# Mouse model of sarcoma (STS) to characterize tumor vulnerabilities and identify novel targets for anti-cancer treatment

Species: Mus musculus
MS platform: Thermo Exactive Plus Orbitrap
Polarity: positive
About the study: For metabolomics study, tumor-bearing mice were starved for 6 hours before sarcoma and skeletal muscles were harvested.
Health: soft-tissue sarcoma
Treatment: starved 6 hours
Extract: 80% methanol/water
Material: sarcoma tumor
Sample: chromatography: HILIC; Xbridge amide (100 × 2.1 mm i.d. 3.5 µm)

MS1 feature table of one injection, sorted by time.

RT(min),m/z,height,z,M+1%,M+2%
2.51,71.084,2.1e5,-,-,-
2.51,429.241,1.8e5,1,24,-
2.51,92.828,1.5e5,-,-,-
2.51,638.338,1.5e5,1,35,-
2.51,621.311,1.5e5,1,35,-
2.51,354.286,1.3e5,-,-,-
2.51,499.058,1.3e5,-,-,-
2.51,401.342,1.0e5,1,34,-
2.51,372.299,1.0e5,-,-,-
2.51,497.060,9.7e4,-,-,-
2.51,458.384,9.1e4,1,24,-
2.51,467.231,7.5e4,-,-,-
2.51,663.454,6.9e4,-,-,-
2.51,444.405,5.7e4,-,-,-
2.51,541.429,5.1e4,-,-,-
2.51,552.061,4.7e4,-,-,-
2.51,451.256,4.7e4,-,-,-
2.51,554.058,4.6e4,-,-,-
2.51,666.368,4.5e4,-,-,-
2.51,399.347,3.4e4,-,-,-
2.51,318.241,3.3e4,-,-,-
2.51,473.318,3.2e4,-,-,-
2.51,614.405,3.1e4,-,-,-
2.51,544.351,3.0e4,-,-,-
2.51,721.055,2.8e4,-,-,-
2.51,102.128,2.7e4,-,-,-
2.51,304.743,2.5e4,-,-,-
2.51,746.569,2.4e4,-,-,-
2.53,763.606,3.5e5,1,55,15
2.53,71.085,2.4e5,-,-,-
2.53,448.051,1.4e5,-,-,-
2.53,391.054,1.1e5,-,-,-
2.53,285.047,1.0e5,-,-,-
2.53,430.285,9.3e4,1,30,-
2.53,540.426,8.6e4,-,-,-
2.53,447.347,8.3e4,1,43,-
2.53,758.651,7.7e4,1,57,-
2.53,287.044,6.4e4,-,-,-
2.53,454.369,5.7e4,-,-,-
2.53,707.076,5.2e4,-,-,-
2.53,389.057,5.0e4,-,-,-
2.53,93.079,5.0e4,-,-,-
2.53,553.059,4.2e4,-,-,-
2.53,371.083,3.2e4,-,-,-
2.53,334.253,3.0e4,-,-,-
2.53,97.084,2.8e4,-,-,-
2.53,223.170,2.6e4,-,-,-
2.53,232.044,2.5e4,-,-,-
2.53,213.110,2.5e4,-,-,-
2.53,469.228,2.4e4,-,-,-
2.55,712.069,4.3e4,-,-,-
2.55,406.389,3.6e4,-,-,-
2.57,113.133,3.8e4,-,-,-
2.57,495.064,3.3e4,-,-,-
2.57,607.061,3.0e4,-,-,-
2.57,129.048,2.9e4,-,-,-
2.57,355.289,2.9e4,-,-,-
2.57,371.554,2.6e4,-,-,-
2.59,371.361,4.8e4,-,-,-
2.59,503.052,4.6e4,-,-,-
2.59,451.390,3.7e4,-,-,-
2.59,371.375,2.7e4,-,-,-
2.61,453.405,2.8e5,1,24,-
2.61,409.379,8.6e4,1,34,-
2.61,446.305,6.3e4,-,-,-
2.61,320.295,5.4e4,-,-,-
2.61,203.082,5.1e4,-,-,-
2.61,449.266,5.0e4,-,-,-
2.61,568.458,4.8e4,-,-,-
2.61,115.070,3.3e4,-,-,-
2.61,307.248,2.2e4,-,-,-
2.63,128.071,6.0e4,-,-,-
2.63,668.452,5.0e4,-,-,-
2.63,360.325,3.2e4,-,-,-
2.63,352.358,2.2e4,-,-,-
2.65,191.082,5.2e5,-,-,-
2.65,766.560,3.1e5,1,47,-
2.65,130.065,2.6e5,-,-,-
2.65,174.079,1.5e5,-,-,-
2.65,166.098,9.4e4,-,-,-
2.65,148.040,9.0e4,-,-,-
2.67,97.040,4.9e5,-,-,-
2.67,760.585,4.5e5,1,46,14
2.67,194.118,4.4e5,-,-,-
2.67,450.358,4.4e5,-,-,-
2.67,412.342,4.0e5,-,-,-
2.67,788.617,3.8e5,1,54,-
2.67,758.569,3.8e5,1,43,-
2.67,650.439,3.4e5,1,26,-
2.67,145.097,3.3e5,-,-,-
2.67,103.087,3.1e5,-,-,-
2.67,253.165,3.0e5,-,-,-
2.67,224.077,2.7e5,-,-,-
2.67,221.092,2.7e5,-,-,-
2.67,215.139,2.5e5,-,-,-
2.67,146.060,2.5e5,-,-,-
2.67,245.132,2.4e5,-,-,-
2.67,165.114,2.2e5,-,-,-
2.67,148.043,2.2e5,-,-,-
2.67,446.327,2.0e5,-,-,-
2.67,230.140,2.0e5,-,-,-
2.67,786.601,1.7e5,1,45,-
2.67,208.170,1.7e5,-,-,-
2.67,134.064,1.6e5,-,-,-
2.67,806.569,1.6e5,-,-,-
2.67,102.055,1.6e5,-,-,-
2.67,173.071,1.6e5,-,-,-
2.67,83.060,1.5e5,-,-,-
2.67,599.504,1.5e5,-,-,-
2.67,782.568,1.4e5,-,-,-
2.67,86.060,1.4e5,-,-,-
2.67,132.045,1.4e5,-,-,-
2.67,554.288,1.3e5,-,-,-
2.67,603.535,1.3e5,1,30,-
2.67,676.418,1.3e5,-,-,-
2.67,667.951,1.3e5,1,23,-
2.67,472.342,1.3e5,-,-,-
2.67,218.092,1.3e5,-,-,-
2.67,830.553,1.3e5,-,-,-
2.67,783.572,1.2e5,1,80,-
2.67,85.026,1.2e5,-,-,-
2.67,107.049,1.1e5,-,-,-
2.67,328.233,1.1e5,-,-,-
2.67,226.180,9.6e4,-,-,-
2.67,125.071,8.7e4,-,-,-
2.67,145.076,8.4e4,-,-,-
2.67,372.261,8.3e4,-,-,-
2.67,764.639,8.2e4,-,-,-
2.67,157.076,8.1e4,-,-,-
2.67,738.624,7.8e4,-,-,-
2.67,189.058,7.7e4,-,-,-
2.67,816.574,7.6e4,-,-,-
2.67,399.359,7.2e4,-,-,-
2.67,822.565,7.1e4,-,-,-
2.67,734.568,6.7e4,-,-,-
2.67,664.456,6.2e4,-,-,-
2.67,732.554,6.0e4,-,-,-
2.67,678.432,5.5e4,-,-,-
2.67,808.583,5.2e4,-,-,-
2.67,676.454,5.2e4,-,-,-
2.67,640.393,4.3e4,-,-,-
2.67,393.286,3.7e4,-,-,-
2.69,386.327,5.0e5,1,20,-
2.69,836.544,4.9e5,1,47,-
2.69,485.359,4.6e5,1,28,-
2.69,623.350,3.8e5,1,42,-
2.69,887.565,3.7e5,1,59,-
2.69,72.045,3.5e5,-,-,-
2.69,625.519,3.1e5,1,46,-
2.69,790.558,3.0e5,1,45,26
2.69,594.377,2.8e5,1,37,-
2.69,334.479,2.7e5,-,-,-
2.69,808.513,2.6e5,1,49,-
2.69,351.244,2.6e5,3,50,-
2.69,580.362,2.3e5,1,36,-
2.69,85.027,2.1e5,-,-,-
2.69,622.408,1.9e5,1,36,-
2.69,788.545,1.7e5,1,69,-
2.69,440.373,1.7e5,-,-,-
2.69,814.559,1.4e5,1,44,-
2.69,620.392,1.4e5,-,-,-
2.69,885.548,1.3e5,1,53,-
2.69,812.543,1.3e5,-,-,-
2.69,832.512,1.1e5,-,-,-
2.69,813.684,1.1e5,1,54,-
2.69,834.527,9.7e4,1,53,-
2.69,442.389,9.4e4,-,-,-
2.69,606.376,9.1e4,-,-,-
2.69,651.534,8.6e4,-,-,-
2.69,636.387,8.5e4,-,-,-
2.69,608.393,8.4e4,-,-,-
2.69,840.572,7.5e4,-,-,-
2.69,876.558,6.7e4,-,-,-
2.69,690.433,6.1e4,-,-,-
2.69,162.055,5.8e4,-,-,-
2.69,810.601,5.4e4,-,-,-
2.69,173.129,4.9e4,-,-,-
2.69,109.101,2.7e4,-,-,-
2.71,256.176,4.7e5,1,13,-
2.71,123.040,4.6e5,-,-,-
2.71,79.041,3.8e5,-,-,-
2.71,445.636,1.8e5,3,72,-
2.71,334.730,1.8e5,-,-,-
2.71,78.034,1.5e5,-,-,-
2.71,597.334,1.3e5,-,-,-
2.71,133.086,1.2e5,-,-,-
2.71,261.131,1.2e5,-,-,-
2.71,569.395,1.1e5,-,-,-
2.71,384.311,9.1e4,-,-,-
2.71,217.105,6.8e4,-,-,-
2.71,383.399,5.5e4,-,-,-
2.73,173.075,4.9e5,-,-,-
2.73,132.077,1.4e5,-,-,-
2.73,242.087,1.2e5,-,-,-
2.73,89.060,6.9e4,-,-,-
2.73,572.371,6.7e4,-,-,-
2.73,177.112,5.4e4,-,-,-
2.73,305.157,4.8e4,-,-,-
2.75,570.354,3.8e5,1,20,-
2.75,715.064,3.4e5,-,-,-
